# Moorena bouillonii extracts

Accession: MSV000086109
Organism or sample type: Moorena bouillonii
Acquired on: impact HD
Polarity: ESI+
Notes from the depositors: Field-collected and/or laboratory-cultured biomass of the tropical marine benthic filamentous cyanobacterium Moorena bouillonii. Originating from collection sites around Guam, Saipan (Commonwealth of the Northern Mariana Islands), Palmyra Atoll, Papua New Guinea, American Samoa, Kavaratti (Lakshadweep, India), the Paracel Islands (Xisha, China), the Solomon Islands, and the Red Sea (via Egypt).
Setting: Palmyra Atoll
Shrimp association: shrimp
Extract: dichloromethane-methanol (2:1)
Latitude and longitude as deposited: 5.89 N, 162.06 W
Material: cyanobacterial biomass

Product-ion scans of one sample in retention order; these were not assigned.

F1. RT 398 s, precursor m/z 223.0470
91.0257 8
137.9398 13
151.0027 10
155.9539 13
169.0134 10
189.0055 9
190.9828 93
191.9807 15
196.9562 7
207.0132 90
208.0157 17
208.9934 100
209.9924 16
214.9709 9

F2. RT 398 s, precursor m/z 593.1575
73.0137 22
91.0266 13
147.0418 8
149.0217 32
167.0351 39
168.0353 7
221.0672 20
222.0675 4
225.0274 7
239.0800 45
240.0800 9
241.0753 5
266.9857 29
267.9850 6
268.9717 9
281.0381 14
282.0388 5
283.0179 5
284.9977 95
285.9981 22
286.9952 15
299.0498 60
300.0502 18
301.0490 11
303.0099 13
304.0124 5
344.9671 12
355.0617 100
356.0622 38
357.0584 19
358.0628 5
400.9798 13
401.9801 5
415.0312 5
418.9885 23
419.9920 8

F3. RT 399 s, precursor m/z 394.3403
134.0719 10
135.0752 1
322.2418 4
323.2509 3
324.2537 1
394.3407 100

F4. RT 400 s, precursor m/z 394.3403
134.0719 15
135.0755 2
322.2430 5
323.2492 4
324.2537 1
394.3402 100

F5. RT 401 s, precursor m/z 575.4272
235.1126 7
286.2368 5
291.1808 42
347.2113 9
462.2746 9
535.2659 18
572.4514 9
572.5778 27
573.1492 6
573.4107 15
573.5778 11
575.4281 100

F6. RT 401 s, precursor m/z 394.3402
134.0717 15
135.0752 1
322.2433 5
323.2494 4
324.2528 1
394.3402 100

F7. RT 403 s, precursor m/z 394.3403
134.0716 15
135.0749 1
322.2430 5
323.2495 4
324.2538 1
394.3403 100

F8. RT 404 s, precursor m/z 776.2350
73.0133 7
149.0222 5
167.0345 15
221.0688 6
223.0457 39
224.0464 6
225.0270 19
239.0822 4
266.9858 6
281.0379 16
284.9958 25
285.9990 6
297.0734 8
299.0518 49
300.0491 18
301.0506 10
341.0086 7
355.0613 100
356.0599 31
357.0607 18
358.0616 8
359.0198 35
360.0208 12
361.0200 9
371.0939 31
372.0932 11
373.0833 7
394.3386 5
429.0825 25
430.0800 7
431.0844 8
445.1190 10
503.1052 5
607.4150 4
773.5228 19
774.5229 12

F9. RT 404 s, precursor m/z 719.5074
121.0761 3
123.0160 4
137.1063 4
155.0844 5
251.1108 3
291.1843 4
293.1949 4
333.1984 4
381.1756 3
382.3143 3
394.3419 8
427.3005 3
449.2810 12
450.2857 4
463.2694 8
547.4745 6
585.4523 12
586.4534 4
587.4602 16
588.4728 6
701.4986 11
716.5143 6
716.6581 3
717.3848 3
717.4924 45
719.5066 100

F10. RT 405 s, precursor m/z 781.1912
223.0446 6
224.0480 4
225.0271 5
281.0391 3
282.0414 3
283.0349 3
284.9963 6
285.9984 3
286.9939 3
297.0744 2
298.0732 2
299.0519 10
300.0522 6
301.0487 6
343.0085 2
355.0627 18
356.0634 17
357.0584 17
358.0595 7
359.0213 11
360.0193 4
361.0189 8
362.0157 2
371.0954 4
372.0943 6
373.0921 7
374.0928 3
394.3418 2
429.0772 2
430.0922 3
431.0840 6
432.0820 3
778.5310 2
779.4969 2
779.5692 2
781.1912 100

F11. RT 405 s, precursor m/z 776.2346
149.0223 8
167.0337 8
223.0472 24
224.0480 7
225.0264 9
239.0805 4
266.9896 7
281.0384 14
284.9979 18
297.0704 9
298.0706 3
299.0515 33
300.0524 15
301.0494 9
341.0093 9
342.0101 5
343.0025 3
355.0614 100
356.0623 38
357.0588 16
358.0575 4
359.0195 39
360.0217 11
361.0191 7
371.0932 36
372.0951 9
373.0884 10
415.0292 5
429.0842 22
430.0825 8
431.0791 4
445.1178 7
446.1177 5
503.1011 5
773.5170 11
774.5245 7

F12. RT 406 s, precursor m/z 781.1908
167.0327 2
223.0476 10
224.0486 3
225.0385 4
266.9884 2
281.0362 3
284.9981 6
286.0001 4
286.9977 2
299.0494 11
300.0520 9
301.0500 9
302.0505 2
341.0091 3
342.0109 2
343.0036 3
355.0633 20
356.0612 15
357.0598 17
358.0610 4
359.0210 8
360.0215 7
361.0167 6
362.0188 3
371.0929 6
372.0935 3
373.0932 8
374.0886 2
395.3387 2
429.0803 5
430.0812 2
431.0836 6
432.0820 2
448.1136 2
778.5417 2
781.1891 100

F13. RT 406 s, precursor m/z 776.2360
73.0125 4
147.0433 4
149.0215 9
167.0340 6
223.0473 27
224.0484 6
225.0262 10
266.9842 6
281.0381 13
283.0376 3
284.9968 19
285.9979 4
297.0711 13
299.0506 42
300.0525 11
301.0492 9
341.0089 15
355.0616 100
356.0622 32
357.0591 22
358.0597 4
359.0210 46
360.0215 15
361.0177 7
371.0943 34
372.0940 15
373.0919 8
415.0292 5
429.0823 30
430.0854 9
431.0821 4
445.1151 13
446.1150 4
503.1034 4
773.5212 11
774.5370 4

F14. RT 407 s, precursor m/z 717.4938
95.0549 2
121.0014 2
121.0747 2
141.1031 2
155.0085 2
175.1277 2
239.2196 2
285.2288 2
291.1526 2
291.1834 14
292.1851 3
293.1926 2
314.2661 2
321.1562 2
394.3432 3
427.2942 2
449.2842 9
450.2872 5
461.2450 5
463.2586 3
547.4647 4
548.4619 2
585.4448 22
586.4501 6
587.4568 7
588.4556 2
599.4465 2
603.4792 2
701.4992 5
702.5007 2
714.4999 4
715.2952 2
715.5247 5
715.6176 2
717.4946 100

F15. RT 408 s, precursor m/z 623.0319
269.9236 4
289.9313 6
290.9150 4
291.9272 4
331.9442 11
351.9518 8
353.9473 5
373.9579 4
393.9636 20
395.9599 4
413.9702 13
415.9667 12
455.9828 17
457.9785 5
475.9902 20
477.9860 34
478.9850 4
540.0038 87
541.0076 11
558.0151 29
623.0316 100

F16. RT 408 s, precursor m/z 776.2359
73.0129 5
149.0215 7
167.0347 9
223.0475 33
224.0492 6
225.0280 9
239.0784 4
266.9859 7
281.0380 11
282.0399 4
284.9983 19
285.9996 8
286.9953 4
297.0713 10
299.0505 51
300.0515 14
301.0504 7
341.0095 10
342.0078 4
355.0606 100
356.0617 36
357.0598 19
359.0201 37
360.0203 15
361.0184 9
371.0922 32
372.0946 13
373.0886 12
415.0303 5
429.0834 23
430.0848 9
431.0822 5
445.1154 9
503.1028 4
773.5187 5
774.5275 5

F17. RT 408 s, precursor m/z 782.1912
147.0428 1
167.0330 1
223.0484 3
224.0485 2
225.0409 3
227.0276 1
282.0390 1
284.9985 4
285.9969 2
286.9956 2
299.0484 5
300.0511 3
301.0485 6
302.0433 2
343.0103 2
355.0612 8
356.0621 9
357.0601 16
358.0580 7
359.0236 4
359.0583 5
360.0208 4
361.0172 5
362.0177 2
371.0901 3
372.0931 3
373.0914 4
374.0940 2
430.0835 2
431.0837 3
432.0809 3
433.0796 2
447.1139 2
448.1194 1
779.5412 1
782.1910 100

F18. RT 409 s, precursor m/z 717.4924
125.0685 1
137.0350 1
223.1897 2
239.2266 1
291.1813 15
292.1881 2
313.2640 1
357.1458 1
381.2852 1
449.2831 8
450.2852 2
461.2469 6
462.2483 1
547.4622 2
563.4617 3
585.4487 22
586.4520 7
587.4560 3
588.4590 2
603.4597 2
669.4009 1
701.4938 1
702.4095 2
714.4691 1
714.5195 1
715.5068 3
715.5446 3
717.4940 100

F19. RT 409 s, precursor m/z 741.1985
73.0159 5
91.0270 5
147.0426 14
149.0221 37
167.0332 35
207.0131 4
221.0671 14
225.0257 10
239.0784 26
266.9834 6
281.0379 33
282.0389 8
284.9996 6
286.0005 5
299.0503 100
300.0513 27
301.0499 15
326.9553 5
341.0089 15
343.0013 6
344.9667 13
346.9692 4
355.0610 22
356.0621 10
357.0592 5
359.0195 44
360.0199 17
361.0169 12
415.0299 31
416.0291 12
417.0300 6
429.0797 10
430.0830 5
503.1037 7
504.1033 5
739.4854 7

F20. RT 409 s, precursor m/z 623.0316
125.9654 4
269.9244 4
287.9362 4
289.9310 6
290.9154 4
291.9264 4
329.9486 4
331.9441 11
333.9401 4
351.9523 8
353.9463 3
373.9578 4
393.9633 20
395.9598 3
413.9717 14
415.9667 11
455.9830 18
457.9783 5
475.9900 18
477.9861 32
540.0040 85
541.0067 9
558.0148 26
559.0166 4
623.0312 100

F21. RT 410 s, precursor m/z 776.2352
73.0132 5
149.0214 8
167.0345 10
223.0476 33
224.0483 6
225.0266 12
266.9847 7
281.0384 13
284.9973 22
285.9994 7
297.0707 9
298.0735 4
299.0504 49
300.0492 13
301.0486 9
341.0092 9
342.0109 4
355.0616 100
356.0612 35
357.0597 20
358.0613 3
359.0201 40
360.0218 11
361.0217 6
371.0933 35
372.0965 11
373.0818 9
374.0811 3
415.0347 6
429.0830 21
430.0830 13
431.0815 6
445.1150 6
446.1189 4
503.1033 6
773.5257 3

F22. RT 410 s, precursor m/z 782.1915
149.0201 3
223.0476 5
224.0500 2
225.0287 3
226.0462 2
284.9948 4
285.9964 2
286.9951 4
287.9970 2
299.0508 7
300.0546 5
301.0476 5
302.0503 2
342.0107 2
343.0071 2
355.0608 11
356.0614 8
357.0583 15
358.0606 5
359.0216 4
359.0501 3
360.0239 2
361.0179 8
362.0172 2
371.0922 3
372.0901 2
373.0900 6
374.0876 4
375.0704 2
430.0842 2
431.0819 3
432.0776 2
433.0812 2
448.1119 2
778.5437 2
782.1911 100

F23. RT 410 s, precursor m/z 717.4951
81.0373 1
123.0910 1
207.0801 1
209.0618 2
223.1871 1
237.0954 1
251.1868 1
291.1805 14
292.1826 1
349.1551 1
427.3053 1
449.2808 5
450.2828 1
461.2445 5
462.2579 2
463.2660 1
547.4370 1
563.4609 1
585.4500 21
586.4505 6
587.4583 2
670.4158 2
702.3958 1
703.4211 1
714.5101 1
714.5443 2
715.4564 1
715.5229 3
715.5779 2
717.4935 100

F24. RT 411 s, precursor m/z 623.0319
269.9249 4
289.9323 5
331.9440 9
351.9510 9
373.9570 3
393.9634 19
395.9586 4
413.9710 10
415.9666 13
455.9833 16
457.9795 5
475.9899 18
477.9851 32
478.9849 4
540.0038 85
541.0066 9
558.0152 26
559.0200 3
623.0316 100

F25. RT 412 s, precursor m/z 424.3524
200.0886 17
201.0921 3
312.2217 100
313.2232 21
314.2277 3
352.2556 16
353.2559 4
424.3523 24

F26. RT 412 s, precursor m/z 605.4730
107.0577 3
111.0891 2
139.0453 2
197.0958 2
264.2290 2
291.1809 9
293.1967 8
294.1965 3
313.2646 12
319.2123 5
329.1475 3
349.2290 4
503.2421 4
602.4565 3
603.4560 58
605.4749 100

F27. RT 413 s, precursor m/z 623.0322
125.9653 4
287.9354 3
289.9316 6
291.9260 4
331.9449 11
333.9400 3
351.9514 8
353.9482 4
373.9559 4
393.9630 19
413.9704 13
415.9669 13
455.9836 17
457.9799 5
475.9906 20
477.9849 34
478.9861 4
540.0042 86
541.0059 10
558.0150 31
623.0317 100

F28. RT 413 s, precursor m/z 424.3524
164.0881 2
200.0894 11
201.0915 3
240.1241 3
312.2213 100
313.2255 22
314.2332 2
352.2531 20
353.2589 7
424.3509 21

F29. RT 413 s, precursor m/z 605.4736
109.0711 2
123.0546 2
197.0623 3
291.1829 20
292.1846 4
293.1977 10
294.2045 2
313.2643 10
314.2636 3
319.2133 4
347.2111 5
349.2266 2
602.4582 2
603.3207 2
603.4601 99
603.5826 3
605.4737 100

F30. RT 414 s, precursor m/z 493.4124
100.0455 22
123.0161 7
136.0551 5
168.0621 7
293.1240 5
308.1903 43
309.1915 14
321.2361 5
322.2393 13
323.2435 5
381.2790 16
392.3261 13
393.3260 5
420.3186 70
421.3237 37
422.3307 4
493.4136 100
